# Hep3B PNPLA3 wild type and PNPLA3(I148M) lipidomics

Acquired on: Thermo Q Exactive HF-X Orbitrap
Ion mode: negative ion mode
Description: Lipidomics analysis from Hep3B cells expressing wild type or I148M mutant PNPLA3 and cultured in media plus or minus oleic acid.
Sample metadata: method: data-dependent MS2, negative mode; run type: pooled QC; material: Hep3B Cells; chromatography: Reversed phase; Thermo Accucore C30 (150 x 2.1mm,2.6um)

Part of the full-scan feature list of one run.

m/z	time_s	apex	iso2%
514.4549	1466	1.4e4	-
697.5426	1466	1.5e4	-
811.5819	1467	1.5e4	-
539.5053	1467	1.5e4	-
777.6340	1469	1.6e4	-
685.5057	1469	1.5e4	-
719.5861	1470	1.9e4	-
302.8290	1471	1.6e4	-
611.5402	1472	1.4e4	-
214.6271	1472	1.8e4	-
214.6207	1474	1.5e4	-
861.5920	1477	1.6e4	-
793.6288	1478	4.5e4	-
737.5807	1478	2.0e4	-
813.5976	1480	1.2e5	-
695.6549	1481	1.4e4	-
860.5903	1481	3.3e4	-
799.6090	1481	1.7e4	-
1095.8527	1482	1.5e4	-
227.9815	1482	2.2e4	-
736.5849	1483	2.4e4	-
794.6323	1483	2.2e4	-
481.3322	1483	1.4e4	-
669.5111	1485	1.6e4	-
840.6213	1485	1.4e4	-
214.6251	1487	2.4e4	-
583.5088	1487	1.6e4	-
612.5648	1488	1.4e4	-
214.6213	1488	1.8e4	-
569.4954	1488	1.4e4	-
214.6289	1489	1.5e4	-
300.0675	1491	1.7e4	-
302.8295	1491	1.5e4	-
583.5094	1492	1.6e4	-
214.6220	1494	2.0e4	-
762.6009	1494	3.5e4	-
797.6023	1494	8.9e4	-
248.9723	1494	2.1e4	-
815.6040	1496	2.3e4	-
735.5817	1497	4.6e4	-
798.6056	1497	5.0e4	-
839.6184	1498	1.9e4	-
1096.8564	1499	1.4e4	-
859.5874	1499	5.8e4	-
214.6250	1499	2.2e4	-
232.9304	1499	2.7e4	-
233.9302	1500	3.7e4	-
220.8771	1500	3.0e4	-
202.9391	1500	2.6e4	-
203.9405	1500	1.6e4	-
219.8783	1500	2.6e4	-
230.9314	1500	2.4e4	-
216.8792	1500	2.2e4	-
236.9299	1500	4.5e4	-
843.5924	1500	3.8e4	-
224.8799	1500	1.9e4	-
222.8778	1500	4.1e4	-
204.9398	1500	4.0e4	-
234.9291	1500	2.9e4	-
206.9420	1500	2.0e4	-
520.9103	1501	8.0e4	-
588.8980	1501	6.4e4	-
656.8857	1501	4.6e4	-
724.8735	1501	3.6e4	11
452.9229	1502	9.2e4	-
604.8719	1502	3.3e4	-
792.8609	1502	2.8e4	-
928.8357	1502	1.6e4	-
468.8967	1502	3.4e4	-
582.8800	1502	2.1e4	-
860.8491	1502	1.9e4	-
808.8356	1502	1.9e4	-
650.8674	1502	1.8e4	-
566.9033	1502	1.6e4	-
876.8226	1502	1.6e4	-
944.8110	1502	1.5e4	-
634.8910	1502	1.4e4	-
536.8843	1503	3.1e4	-
672.8599	1503	2.5e4	-
226.9658	1503	5.5e4	-
400.9094	1503	2.8e4	-
332.9220	1503	2.7e4	-
740.8475	1503	2.3e4	-
786.8434	1503	1.5e4	-
362.9412	1503	3.0e4	-
718.8552	1503	1.6e4	-
430.9284	1504	1.9e4	-
498.9160	1504	1.7e4	-
658.7141	1506	4.8e4	-
364.9102	1506	1.7e4	-
366.9055	1506	1.3e5	-
446.9056	1507	3.1e4	-
514.8927	1507	2.3e4	-
378.9184	1507	5.6e4	-
302.8325	1507	1.5e4	-
235.9389	1507	3.9e4	-
234.8735	1507	3.0e4	-
235.9900	1507	2.5e4	-
462.8794	1507	1.8e4	-
235.8596	1508	3.1e4	-
492.8988	1508	2.3e4	-
229.9368	1508	2.0e4	-
245.9833	1508	1.6e4	-
532.0196	1508	1.5e4	-
241.9961	1508	2.8e4	-
356.9239	1508	1.7e4	-
788.5451	1508	1.5e4	-
440.8884	1508	5.6e4	-
214.6221	1508	2.4e4	-
482.8766	1508	2.0e4	-
508.8760	1509	3.0e4	-
424.9111	1509	1.6e4	-
576.8633	1509	1.9e4	-
418.8944	1509	1.7e4	-
420.8408	1510	3.9e4	-
232.9314	1510	3.2e4	-
362.8753	1510	3.1e4	-
205.9878	1510	2.9e4	-
375.8433	1510	2.0e4	-
293.8846	1510	1.7e4	-
486.8815	1510	1.6e4	-
217.1121	1510	1.4e4	-
383.9821	1510	1.2e5	10
239.9490	1510	1.1e5	-
348.8590	1510	9.4e4	-
305.8605	1510	8.5e4	-
264.0301	1510	5.4e4	-
203.0597	1510	5.2e4	-
570.7130	1510	5.2e4	-
483.8328	1510	4.8e4	-
441.7858	1510	4.7e4	-
512.8351	1510	4.2e4	-
241.9459	1510	4.0e4	-
354.8580	1510	4.0e4	-
364.9099	1510	3.7e4	-
642.7187	1510	3.4e4	-
467.7853	1510	3.3e4	-
494.7900	1510	3.0e4	-
219.0318	1510	2.9e4	-
558.8354	1510	2.8e4	-
645.7154	1510	2.7e4	-
390.8741	1510	2.6e4	-
236.9850	1510	2.6e4	-
613.7156	1510	2.5e4	-
367.9075	1510	2.4e4	-
278.8532	1510	2.4e4	-
234.8733	1510	2.2e4	-
424.7834	1510	2.1e4	-
217.8652	1510	2.1e4	-
566.7713	1510	1.7e4	-
475.7467	1510	1.6e4	-
1265.9801	1510	1.5e4	-
227.1286	1510	1.4e4	-
372.9015	1511	9.1e4	-
288.9365	1511	8.2e4	-
214.6289	1511	5.7e4	-
570.8465	1511	4.6e4	-
322.8869	1511	4.2e4	-
212.8814	1511	3.8e4	-
238.9286	1511	3.7e4	-
486.9965	1511	3.4e4	-
476.8603	1511	2.8e4	-
700.8044	1511	2.6e4	-
564.8305	1511	2.5e4	-
226.9110	1511	2.4e4	-
375.0526	1511	2.3e4	-
706.8215	1511	1.7e4	-
211.9177	1511	1.6e4	-
515.7862	1511	6.1e4	-
557.8333	1512	1.2e5	-
628.7186	1512	1.2e5	-
353.8556	1512	1.1e5	-
320.8862	1512	9.8e4	-
599.7165	1512	9.5e4	-
554.7185	1512	9.5e4	-
480.7931	1512	8.4e4	-
543.7812	1512	7.3e4	-
365.8838	1512	7.1e4	-
204.9799	1512	6.8e4	-
716.6440	1512	6.4e4	-
205.9354	1512	6.3e4	-
700.6484	1512	5.7e4	-
252.9160	1512	5.6e4	-
458.0008	1512	5.6e4	-
658.7141	1512	5.3e4	-
761.6417	1512	5.0e4	-
258.9157	1512	4.9e4	-
324.8585	1512	4.9e4	-
275.9184	1512	4.7e4	-
308.8639	1512	4.6e4	-
302.8266	1512	4.4e4	-
485.0002	1512	4.3e4	-
309.9632	1512	4.0e4	-
395.9080	1512	3.9e4	-
350.9107	1512	3.7e4	-
223.9016	1512	3.7e4	-
215.8681	1512	3.5e4	-
466.8160	1512	3.4e4	-
451.7907	1512	3.4e4	-
626.7234	1512	3.3e4	-
